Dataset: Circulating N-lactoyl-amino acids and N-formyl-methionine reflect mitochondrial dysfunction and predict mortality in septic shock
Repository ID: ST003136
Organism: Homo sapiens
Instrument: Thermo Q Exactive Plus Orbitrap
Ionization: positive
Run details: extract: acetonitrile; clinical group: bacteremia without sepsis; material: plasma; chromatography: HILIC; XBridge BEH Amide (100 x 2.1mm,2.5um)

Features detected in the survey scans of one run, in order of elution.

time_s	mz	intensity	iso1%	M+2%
371	580.973	7.3e5	-	-
371	914.903	5.5e5	-	-
371	868.958	5.1e5	-	-
371	351.030	3.4e5	-	-
371	884.522	3.1e5	-	-
371	944.425	3.0e5	-	-
371	903.425	2.9e5	-	-
371	985.427	2.9e5	-	-
371	833.900	2.5e5	-	-
371	360.946	2.3e5	-	-
371	272.957	2.2e5	-	-
371	129.002	2.2e5	-	-
371	952.942	1.9e5	-	-
371	123.003	1.9e5	-	-
372	674.456	1.1e6	-	-
372	826.481	1.0e6	-	-
372	896.002	9.4e5	-	-
372	756.458	9.3e5	50	-
372	336.986	8.9e5	-	-
372	879.462	7.6e5	-	-
372	78.107	6.7e5	-	-
372	978.004	6.0e5	-	-
372	937.004	6.0e5	63	-
372	950.962	5.8e5	-	-
372	104.957	4.9e5	-	-
372	949.485	4.9e5	-	-
372	87.218	4.6e5	-	-
372	226.976	4.4e5	-	-
372	824.970	3.8e5	-	-
372	843.521	3.4e5	-	-
372	862.422	3.3e5	-	-
372	575.977	3.3e5	-	-
372	444.985	2.9e5	-	-
372	268.953	2.8e5	-	-
372	925.523	2.6e5	-	-
372	286.970	2.4e5	-	-
372	308.990	2.1e5	-	-
372	76.775	1.3e5	-	-
374	638.012	1.1e6	45	-
374	855.502	9.2e5	-	-
374	773.500	8.7e5	-	-
374	960.965	8.2e5	61	-
374	727.438	7.2e5	95	-
374	742.967	6.0e5	-	-
374	809.441	6.0e5	128	-
374	679.515	6.0e5	-	-
374	84.556	5.8e5	-	-
374	989.985	4.4e5	-	-
374	541.951	3.6e5	-	-
374	187.083	3.4e5	-	-
374	556.008	3.3e5	-	-
374	186.966	3.2e5	-	-
374	108.249	2.3e5	-	-
374	96.329	2.2e5	-	-
374	128.750	1.7e5	-	-
374	902.301	1.5e5	-	-
375	849.940	1.2e6	59	-
375	907.983	1.1e6	62	-
375	540.973	1.1e6	-	-
375	715.457	1.1e6	-	-
375	351.024	9.9e5	-	-
375	919.964	9.8e5	-	-
375	785.479	9.8e5	-	-
375	105.029	7.8e5	-	-
375	563.934	6.4e5	-	-
375	292.943	5.1e5	-	-
375	187.080	4.1e5	-	-
375	797.961	3.3e5	-	-
375	271.420	1.4e5	-	-
376	786.954	1.2e6	-	-
376	228.022	1.1e6	-	-
376	518.966	9.8e5	-	-
376	861.922	9.3e5	-	-
376	902.922	8.7e5	-	-
376	469.448	7.9e5	-	-
376	604.433	5.5e5	39	-
376	187.007	5.4e5	-	-
376	684.925	4.2e5	-	-
376	481.429	4.0e5	-	-
376	633.954	4.0e5	-	-
376	780.420	3.6e5	-	-
376	906.971	2.0e5	-	-
376	766.929	1.9e5	-	-
376	636.945	1.6e5	-	-
376	78.956	1.4e5	-	-
377	274.910	1.1e6	-	-
377	438.916	9.1e5	-	-
377	356.913	5.7e5	-	-
377	378.921	5.6e5	-	-
377	564.909	5.2e5	-	-
377	318.900	4.9e5	-	-
377	105.000	4.5e5	-	-
377	520.945	3.5e5	-	-
378	244.079	1.0e6	-	-
378	503.009	9.6e5	-	-
378	140.068	5.9e5	-	-
378	568.980	5.3e5	-	-
378	546.999	2.5e5	-	-
379	173.129	5.8e5	-	-
379	718.057	5.2e5	-	-
379	740.039	3.8e5	54	-
379	375.006	3.1e5	-	-
379	371.000	2.4e5	-	-
379	78.765	1.5e5	-	-
379	229.050	1.1e5	-	-
379	289.072	1.0e5	-	-
379	171.090	9.8e4	-	-
379	231.066	8.8e4	-	-
379	330.098	6.5e4	-	-
380	155.043	6.9e5	-	-
380	176.103	6.6e5	-	-
380	159.076	4.9e5	-	-
380	148.060	3.8e5	-	-
380	86.096	3.5e5	-	-
380	159.113	3.3e5	-	-
380	353.023	2.8e5	-	-
380	165.051	2.6e5	-	-
380	260.074	2.1e5	-	-
380	109.060	2.1e5	-	-
380	288.119	2.0e5	-	-
380	318.130	1.9e5	-	-
380	263.056	1.5e5	-	-
380	261.077	1.5e5	-	-
380	331.111	1.4e5	-	-
380	781.027	1.0e5	-	-
380	259.061	9.3e4	-	-
380	161.137	7.1e4	-	-
380	263.124	6.8e4	-	-
380	229.155	5.2e4	-	-
382	376.142	1.1e6	-	-
382	157.074	2.3e5	-	-
382	379.150	1.7e5	-	-
382	392.116	1.7e5	-	-
382	95.060	1.5e5	-	-
382	93.045	8.8e4	-	-
382	249.119	6.4e4	-	-
382	112.087	6.3e4	-	-
382	126.103	5.7e4	-	-
383	447.107	1.9e5	-	-
383	82.052	9.5e4	-	-
383	276.144	6.4e4	-	-
383	139.048	3.5e4	-	-
384	274.910	9.4e5	-	-
384	171.169	8.1e5	-	-
384	102.091	6.8e5	5	-
384	162.113	6.7e5	-	-
384	161.129	5.2e5	-	-
384	318.900	4.2e5	-	-
384	340.882	3.4e5	-	-
384	296.918	3.0e5	-	-
384	359.124	2.0e5	-	-
384	402.882	1.9e5	-	-
384	76.076	1.8e5	-	-
384	380.875	1.8e5	-	-
384	430.161	1.0e5	-	-
384	464.883	9.9e4	-	-
384	486.865	8.6e4	-	-
384	570.847	8.3e4	-	-
384	153.159	6.9e4	-	-
384	143.154	6.9e4	-	-
384	552.810	6.6e4	-	-
384	526.883	5.7e4	-	-
384	508.847	5.4e4	-	-
384	654.829	5.3e4	-	-
384	306.166	5.2e4	-	-
384	486.838	5.2e4	-	-
384	548.865	4.8e4	-	-
384	264.090	4.8e4	-	-
384	335.126	4.2e4	-	-
384	535.073	4.1e4	-	-
384	462.903	3.8e4	-	-
384	246.080	3.5e4	-	-
384	504.888	3.5e4	-	-
384	716.829	3.3e4	-	-
385	257.074	6.5e5	9	-
385	205.082	3.9e5	-	-
385	129.139	3.2e5	-	-
385	279.056	2.5e5	-	-
385	257.062	1.8e5	-	-
385	301.038	1.3e5	-	-
385	156.082	1.1e5	-	-
385	206.122	9.8e4	-	-
385	279.044	9.7e4	-	-
385	250.892	8.2e4	-	-
385	138.066	4.3e4	-	-
385	309.986	3.8e4	-	-
385	301.026	3.6e4	-	-
386	276.191	1.3e5	-	-
386	323.020	7.3e4	-	-
386	291.012	4.6e4	-	-
386	375.098	4.5e4	-	-
386	275.072	3.6e4	-	-
388	393.120	1.2e6	-	-
388	371.187	1.9e5	-	-
388	337.153	1.7e5	-	-
388	399.128	1.1e5	-	-
388	191.066	9.6e4	-	-
388	81.045	8.8e4	-	-
388	288.004	7.3e4	-	-
388	532.215	4.7e4	-	-
388	151.070	4.7e4	-	-
388	89.042	4.7e4	-	-
388	145.134	4.4e4	-	-
388	329.031	4.3e4	-	-
388	374.195	3.9e4	-	-
389	124.087	2.7e5	-	-
389	158.081	9.0e4	-	-
389	193.095	4.9e4	-	-
389	290.884	4.3e4	-	-
390	365.203	2.1e5	-	-
390	111.055	1.9e5	-	-
390	145.097	1.6e5	-	-
390	371.223	1.3e5	-	-
390	368.002	1.2e5	-	-
390	188.176	1.0e5	-	-
390	342.017	9.2e4	-	-
390	132.077	7.2e4	-	-
390	172.097	4.9e4	-	-
390	163.116	4.6e4	-	-
390	148.116	3.9e4	-	-
391	298.053	1.1e6	8	9
391	246.924	4.4e5	-	-
391	159.113	3.5e5	-	-
391	114.066	2.9e5	-	-
391	298.101	2.6e5	-	-
391	156.085	1.2e5	-	-
391	478.980	8.8e4	-	-
391	311.124	6.5e4	-	-
391	500.962	6.1e4	-	-
391	136.062	5.1e4	-	-
391	148.097	5.0e4	-	-
391	123.085	4.1e4	-	-
391	115.095	3.9e4	-	-
391	110.060	3.3e4	-	-
393	84.044	1.1e6	5	-
393	205.118	1.1e6	-	-
393	382.837	7.0e5	-	-
393	284.870	6.9e5	-	-
393	160.060	5.9e5	-	-
393	364.171	5.1e5	-	-
393	183.965	4.6e5	-	-
393	116.071	4.2e5	5	-
393	137.983	4.1e5	-	-
393	102.055	3.6e5	-	-
393	75.055	3.6e5	-	-
393	241.070	3.4e5	17	-
393	132.066	3.3e5	-	-
393	404.819	3.2e5	-	-
393	189.087	2.9e5	-	-
393	104.071	2.7e5	-	-
393	144.934	2.6e5	-	-
393	435.017	2.2e5	24	-
393	240.906	2.0e5	-	-
393	264.884	1.7e5	-	-
393	125.071	1.7e5	-	-
393	456.998	1.6e5	24	-
393	166.916	1.5e5	-	-
393	346.844	1.5e5	-	-
393	217.082	1.4e5	-	-
393	180.895	1.4e5	-	-
393	285.119	1.4e5	-	-
393	309.129	1.4e5	-	-
393	286.103	1.2e5	-	-
393	158.913	1.1e5	-	-
393	238.092	1.1e5	-	-
393	236.090	1.1e5	-	-
393	90.055	1.0e5	-	-
393	171.076	1.0e5	-	-
393	413.035	1.0e5	-	-
393	292.103	1.0e5	-	-
393	106.050	9.7e4	-	-
393	172.072	8.4e4	-	-
393	274.092	7.4e4	-	-
393	330.599	7.3e4	-	-
393	88.039	7.3e4	-	-
393	214.032	6.6e4	-	-
393	89.035	6.2e4	-	-
393	76.039	6.0e4	-	-
393	115.050	5.5e4	-	-
393	375.187	5.3e4	-	-
393	148.073	5.2e4	-	-
393	144.943	5.0e4	-	-
393	656.201	4.8e4	-	-
393	360.150	4.8e4	-	-
393	146.081	4.5e4	-	-
393	192.050	4.5e4	-	-
393	101.035	4.3e4	-	-
393	194.102	4.1e4	-	-
393	78.046	4.0e4	-	-
393	112.051	3.7e4	-	-
393	182.081	3.6e4	-	-
394	306.852	4.8e5	-	-
394	144.982	2.1e5	-	-
394	93.065	1.9e5	-	-
394	524.769	1.7e5	-	-
394	546.750	9.7e4	-	-
394	231.098	9.6e4	-	-
394	91.054	8.7e4	-	-
394	363.224	7.7e4	-	-
394	90.091	5.8e4	-	-
394	119.086	5.6e4	-	-
394	272.018	4.8e4	-	-
394	252.144	4.4e4	-	-
394	322.825	4.3e4	-	-
394	206.067	3.8e4	-	-
394	230.116	3.5e4	-	-
395	143.118	6.0e5	7	-
395	204.913	5.7e5	-	-
395	100.112	1.6e5	-	-
395	262.176	1.5e5	-	-
395	412.816	9.6e4	-	-
395	328.927	7.7e4	-	-
395	98.071	7.1e4	-	-
395	99.067	7.1e4	-	-
395	162.132	4.9e4	-	-
395	428.848	4.8e4	-	-
395	129.102	4.1e4	-	-
395	220.887	3.9e4	-	-
395	374.129	3.9e4	-	-
396	178.059	9.9e5	-	-
396	270.885	2.3e5	-	-
396	286.916	2.0e5	-	-
396	310.877	1.5e5	-	-
396	108.056	1.3e5	-	-
396	352.888	1.1e5	-	-
396	376.849	9.7e4	-	-
396	146.980	9.0e4	-	-
396	135.096	8.3e4	-	-
396	458.178	6.3e4	-	-
396	126.055	5.2e4	-	-
396	123.055	5.0e4	-	-
396	368.919	4.8e4	-	-
396	522.944	4.6e4	-	-
396	460.831	4.6e4	-	-
398	122.081	7.5e5	-	-
398	234.918	6.2e5	-	-
398	88.076	4.0e5	-	-
398	274.910	2.8e5	-	-
398	97.040	9.5e4	-	-
398	134.118	6.4e4	-	-
398	144.066	4.5e4	-	-
399	241.130	7.0e5	-	-
399	162.076	2.2e5	-	-
399	262.104	7.1e4	-	-
399	87.046	4.6e4	-	-
400	143.082	1.0e6	-	-
400	158.092	2.6e5	-	-
400	127.050	2.1e5	-	-
400	72.044	8.7e4	-	-
401	78.768	3.8e5	-	-
401	74.060	2.5e5	-	-
401	217.082	2.5e5	-	-
401	124.037	2.4e5	-	-
401	145.097	1.8e5	-	-
402	915.226	1.1e6	-	-
402	73.273	1.1e6	-	-
402	88.039	9.3e5	-	-
402	627.128	5.3e5	-	-
402	146.045	4.0e5	-	-
402	73.524	2.9e5	-	-
402	101.071	2.8e5	-	-
402	134.045	2.8e5	-	-
402	310.071	2.7e5	-	-
402	101.047	2.2e5	-	-
402	176.055	2.0e5	-	-
402	73.398	2.0e5	-	-
402	77.799	1.8e5	-	-
402	85.076	1.8e5	-	-
402	75.946	1.8e5	-	-
402	236.090	1.5e5	-	-
402	203.103	1.4e5	-	-
402	175.071	1.3e5	-	-
402	97.076	1.2e5	-	-
402	70.065	1.1e5	-	-
402	86.060	1.0e5	-	-
403	287.055	1.1e6	-	-
403	661.583	1.1e6	-	-
403	507.055	1.1e6	41	-
403	371.075	1.0e6	-	-
403	331.547	9.7e5	-	-
403	175.031	7.6e5	-	-
403	339.035	6.7e5	-	-
403	390.082	6.6e5	-	-
403	77.800	5.2e5	-	-
403	82.759	5.1e5	-	-
403	328.082	5.1e5	-	-
403	376.064	4.4e5	-	-
403	429.012	3.4e5	-	-
403	369.001	3.0e5	-	-
403	330.842	2.7e5	-	-
403	350.020	2.0e5	-	-
403	205.082	1.9e5	-	-
403	315.140	1.8e5	-	-
403	113.071	1.6e5	-	-
405	683.064	6.8e5	-	-
405	307.114	3.4e5	-	-
405	140.002	2.2e5	-	-
405	80.727	1.0e5	-	-
406	83.060	3.5e5	-	-
406	350.119	3.1e5	-	-
